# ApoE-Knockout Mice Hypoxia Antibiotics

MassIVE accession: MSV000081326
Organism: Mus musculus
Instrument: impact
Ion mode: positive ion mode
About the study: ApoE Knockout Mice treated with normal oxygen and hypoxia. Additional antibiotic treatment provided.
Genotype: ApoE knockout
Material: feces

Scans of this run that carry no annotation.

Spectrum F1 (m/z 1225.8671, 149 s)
353.248 31
355.263 45
356.266 11
371.258 24
373.274 100
374.277 22
389.269 36
391.284 82
392.287 20
407.279 31

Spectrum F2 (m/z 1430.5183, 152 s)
355.263 45
356.267 12
373.274 100
374.277 26
389.268 6
391.284 99
392.286 27
407.279 13
817.580 22
818.582 10

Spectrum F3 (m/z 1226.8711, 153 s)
353.247 13
355.263 53
356.266 12
371.257 12
373.274 100
374.277 27
389.268 18
391.284 73
392.288 19
407.279 20

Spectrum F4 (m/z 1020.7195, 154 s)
337.252 11
355.263 76
356.267 24
371.256 9
373.273 100
374.277 29
389.269 11
391.285 61
392.287 18
407.280 14

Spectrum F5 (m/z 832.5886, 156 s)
353.248 2
355.263 29
356.267 5
371.257 2
373.274 100
374.277 20
389.267 3
391.284 7
426.320 10

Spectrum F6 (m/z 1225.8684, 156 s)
355.264 16
356.267 4
373.238 3
373.275 100
374.278 23
375.281 3
391.284 5
799.570 4
817.581 14
818.584 6

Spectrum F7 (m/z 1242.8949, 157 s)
355.264 14
373.275 100
374.278 20
391.284 9
426.322 41
427.325 10
431.276 4
799.570 4
817.581 25
818.583 11

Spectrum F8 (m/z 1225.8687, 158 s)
355.264 28
356.266 6
373.274 100
374.278 21
375.280 2
391.285 4
799.569 4
800.574 2
817.580 13
818.584 7

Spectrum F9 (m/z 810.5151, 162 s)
126.023 17
259.203 11
277.216 89
278.221 26
355.264 17
371.258 12
373.272 14
402.230 100
403.234 39
404.229 12

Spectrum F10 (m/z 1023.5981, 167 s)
180.102 7
202.084 13
313.153 40
325.152 18
326.151 8
615.313 100
616.316 43
617.326 23
618.334 10
631.282 9

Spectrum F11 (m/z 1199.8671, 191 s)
415.282 100
416.286 27
417.287 4
433.292 24
434.296 8
807.571 17
808.573 9
809.581 2

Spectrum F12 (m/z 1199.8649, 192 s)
415.282 100
416.285 26
417.290 4
433.293 24
434.296 7
807.572 17
808.574 7
809.577 2

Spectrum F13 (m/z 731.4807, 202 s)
184.073 6
321.182 64
322.187 15
337.234 6
339.193 100
339.251 8
340.195 32
341.197 6
413.271 11
415.279 10

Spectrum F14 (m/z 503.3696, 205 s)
86.099 6
183.120 6
184.076 9
225.164 7
307.108 6
315.192 7
357.236 8
485.359 17
501.358 11
503.369 100

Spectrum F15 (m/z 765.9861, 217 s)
104.108 72
146.980 10
184.075 14
185.075 9
313.274 8
459.249 100
460.254 21
515.311 11
518.321 83
519.324 17

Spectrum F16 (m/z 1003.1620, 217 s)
104.106 41
184.074 55
459.249 44
460.254 13
496.340 100
497.341 34
498.349 10
518.322 97
519.327 43
520.325 14

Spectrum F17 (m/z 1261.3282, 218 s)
104.107 41
184.074 28
459.249 15
496.340 32
497.346 20
518.322 100
519.326 30
1010.638 13
1013.654 19
1014.666 18

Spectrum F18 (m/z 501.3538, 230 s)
79.056 11
184.074 33
185.078 19
186.080 14
277.177 10
295.168 10
339.269 11
443.249 17
499.378 20
501.352 100

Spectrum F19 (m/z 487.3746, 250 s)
121.069 5
126.092 5
134.109 6
166.082 5
187.142 6
195.093 6
253.089 6
271.150 10
281.157 5
487.373 100

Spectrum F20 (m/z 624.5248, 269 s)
323.256 100
324.259 19
325.264 2
393.971 2
475.993 2
477.987 4
540.008 8
558.018 3
622.029 63

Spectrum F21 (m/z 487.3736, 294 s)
93.055 7
132.993 8
158.959 8
197.085 15
205.067 7
208.107 7
317.246 8
321.266 7
485.365 10
487.370 100

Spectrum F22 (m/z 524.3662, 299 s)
86.096 12
104.109 12
124.998 9
127.006 7
133.087 6
164.919 6
184.074 100
186.077 6
258.113 8
301.085 6

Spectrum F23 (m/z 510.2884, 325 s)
111.113 12
126.103 8
135.118 9
219.211 10
237.230 11
257.079 9
373.211 13
451.238 8
477.370 8
510.288 100

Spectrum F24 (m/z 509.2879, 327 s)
105.075 6
139.110 5
142.937 7
149.099 5
187.116 5
198.087 9
257.079 6
356.195 5
373.208 11
509.287 100

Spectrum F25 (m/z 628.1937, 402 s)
167.057 26
223.065 55
224.064 19
225.044 42
285.009 31
299.065 45
355.069 100
356.069 33
357.068 22
359.028 22

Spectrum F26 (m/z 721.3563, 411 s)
86.099 4
119.065 3
119.086 7
137.083 4
151.153 4
184.072 15
407.258 4
518.341 4
677.202 4
721.353 100

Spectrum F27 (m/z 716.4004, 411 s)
119.086 100
120.090 23
133.066 9
171.037 6
184.075 11
203.098 8
239.100 7
303.178 14
699.370 7
700.387 9

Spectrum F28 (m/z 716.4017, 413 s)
104.062 8
111.043 13
119.066 11
119.086 100
120.090 17
133.069 9
135.080 9
171.017 12
303.181 9
417.224 9

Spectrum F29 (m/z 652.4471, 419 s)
184.076 9
218.123 11
218.155 75
219.159 29
252.270 8
264.271 7
282.275 9
294.269 6
435.298 100
436.301 31

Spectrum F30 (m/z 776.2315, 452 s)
167.054 30
223.063 36
285.007 22
299.063 51
300.063 29
355.069 100
356.073 33
359.028 44
371.093 33
373.082 25
